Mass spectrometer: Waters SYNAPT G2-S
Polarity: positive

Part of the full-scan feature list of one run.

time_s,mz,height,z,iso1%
590,550.626,2.0e4,-,-
590,325.270,4.3e3,-,-
590,369.297,1.8e3,-,-
598,184.889,2.4e3,-,-
598,171.149,1.5e3,-,-
601,173.078,3.0e3,-,-
610,691.500,1.6e3,-,-
610,327.099,1.3e3,-,-
613,311.125,2.6e3,-,-
613,284.294,1.5e3,-,-
613,471.362,1.2e3,-,-
626,200.862,1.6e3,-,-
626,252.875,1.1e3,-,-
630,745.583,1.7e3,1,17
630,705.511,1.4e3,-,-
633,429.239,3.7e3,-,-
633,413.264,2.7e3,-,-
633,317.119,1.3e3,-,-
638,393.295,1.9e3,-,-
641,229.141,3.2e3,-,-
650,338.341,8.0e3,-,-
650,230.247,1.0e3,-,-
658,170.096,5.6e3,-,-
658,217.104,3.8e3,1,13
658,359.239,2.5e3,-,-
666,457.269,1.8e3,1,38
674,215.125,2.1e3,-,-
678,146.980,1.0e3,-,-
686,684.200,4.7e3,1,70
694,637.963,1.0e3,-,-
698,610.181,1.5e4,1,55
703,105.954,1.7e3,-,-
711,758.218,1.5e3,1,65
718,125.082,1.9e3,-,-
722,123.092,1.1e3,-,-
731,663.449,5.5e3,1,41
731,685.432,4.7e3,-,-
731,273.166,1.8e3,-,-
734,357.146,1.7e3,1,21
734,373.119,1.2e3,-,-
734,199.180,1.1e3,-,-
739,125.107,1.0e3,-,-
754,122.096,1.1e3,-,-
754,179.064,1.0e3,-,-
759,124.087,7.5e3,-,-
762,174.127,1.3e3,-,-
767,354.284,1.3e3,-,-
774,216.922,1.3e3,-,-
787,165.113,1.1e3,-,-
791,232.896,2.1e3,-,-
791,102.128,2.1e3,-,-
791,248.870,1.2e3,-,-
791,368.870,1.2e3,-,-
791,546.820,1.1e3,-,-
795,258.898,6.2e3,-,-
795,158.964,5.2e3,-,-
795,122.924,4.5e3,-,-
795,103.956,3.2e3,-,-
795,128.143,2.4e3,-,-
795,144.982,2.3e3,-,-
795,274.872,2.3e3,-,-
795,230.139,2.1e3,-,-
795,530.846,2.0e3,-,-
795,326.885,1.8e3,-,-
795,478.833,1.5e3,-,-
795,410.847,1.5e3,-,-
795,194.118,1.4e3,-,-
795,750.782,1.2e3,1,38
795,682.793,1.0e3,-,-
795,436.857,1.0e3,-,-
795,614.808,1.0e3,-,-
799,786.821,3.0e3,-,-
807,108.962,1.7e3,-,-
807,154.966,1.6e3,-,-
807,142.976,1.5e3,-,-
807,101.950,1.2e3,-,-
807,130.958,1.1e3,-,-
811,133.929,2.9e3,-,-
819,141.959,1.3e4,-,-
823,137.988,1.2e4,1,11
823,113.964,8.5e3,-,-
823,142.966,5.6e3,-,-
823,101.940,1.8e3,-,-
823,218.928,1.4e3,1,12
823,145.930,1.3e3,-,-
827,126.972,7.4e3,1,8
827,172.977,4.3e3,1,8
827,131.950,3.1e3,-,-
827,114.971,3.0e3,-,-
827,262.856,1.1e3,-,-
830,158.961,2.2e3,-,-
830,117.935,2.0e3,-,-
830,124.956,1.6e3,-,-
830,130.967,1.6e3,-,-
830,112.956,1.0e3,-,-
